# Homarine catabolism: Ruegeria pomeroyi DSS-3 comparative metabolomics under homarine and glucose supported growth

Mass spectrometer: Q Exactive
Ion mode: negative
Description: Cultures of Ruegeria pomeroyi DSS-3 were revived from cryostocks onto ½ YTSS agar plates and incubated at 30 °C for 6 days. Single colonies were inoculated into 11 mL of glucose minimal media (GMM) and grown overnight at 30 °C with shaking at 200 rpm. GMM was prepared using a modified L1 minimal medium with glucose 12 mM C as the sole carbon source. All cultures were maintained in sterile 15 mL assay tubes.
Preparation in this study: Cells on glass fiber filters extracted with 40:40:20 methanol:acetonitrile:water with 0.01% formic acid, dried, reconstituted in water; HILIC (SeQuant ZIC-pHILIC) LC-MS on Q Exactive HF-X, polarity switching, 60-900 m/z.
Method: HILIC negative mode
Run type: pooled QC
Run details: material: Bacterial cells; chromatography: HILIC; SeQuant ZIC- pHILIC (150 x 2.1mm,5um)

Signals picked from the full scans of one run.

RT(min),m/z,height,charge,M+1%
9.69,158.071,4.2e4,-,-
9.69,94.003,4.0e4,-,-
9.69,174.078,3.5e4,-,-
9.69,71.013,2.9e4,-,-
9.71,110.898,6.0e4,-,-
9.71,195.975,5.1e4,-,-
9.72,133.886,9.4e4,-,-
9.72,92.959,7.5e4,-,-
9.72,121.043,3.9e4,-,-
9.72,135.030,3.7e4,-,-
9.75,112.922,9.9e4,-,-
9.75,277.086,5.4e4,-,-
9.75,126.902,4.5e4,-,-
9.77,125.945,3.3e4,-,-
9.79,144.869,1.3e5,-,-
9.79,195.044,3.2e4,-,-
9.80,110.925,1.2e5,-,-
9.80,94.956,3.9e4,-,-
9.80,130.050,3.6e4,-,-
9.82,314.905,1.7e5,-,-
9.82,134.882,1.5e5,-,-
9.82,74.961,6.3e4,-,-
9.82,179.056,4.0e4,-,-
9.83,217.029,9.9e4,-,-
9.83,152.883,7.6e4,-,-
9.83,132.992,4.2e4,-,-
9.83,317.058,4.1e4,-,-
9.83,61.026,3.0e4,-,-
9.85,159.905,1.7e5,-,-
9.85,161.045,1.5e5,-,-
9.85,214.080,7.9e4,-,-
9.85,173.828,6.4e4,-,-
9.85,61.003,6.2e4,-,-
9.85,195.810,5.8e4,-,-
9.85,108.936,4.7e4,-,-
9.85,230.903,3.8e4,-,-
9.85,108.038,3.8e4,-,-
9.85,76.958,3.1e4,-,-
9.87,182.929,2.0e5,-,-
9.87,168.835,1.2e5,-,-
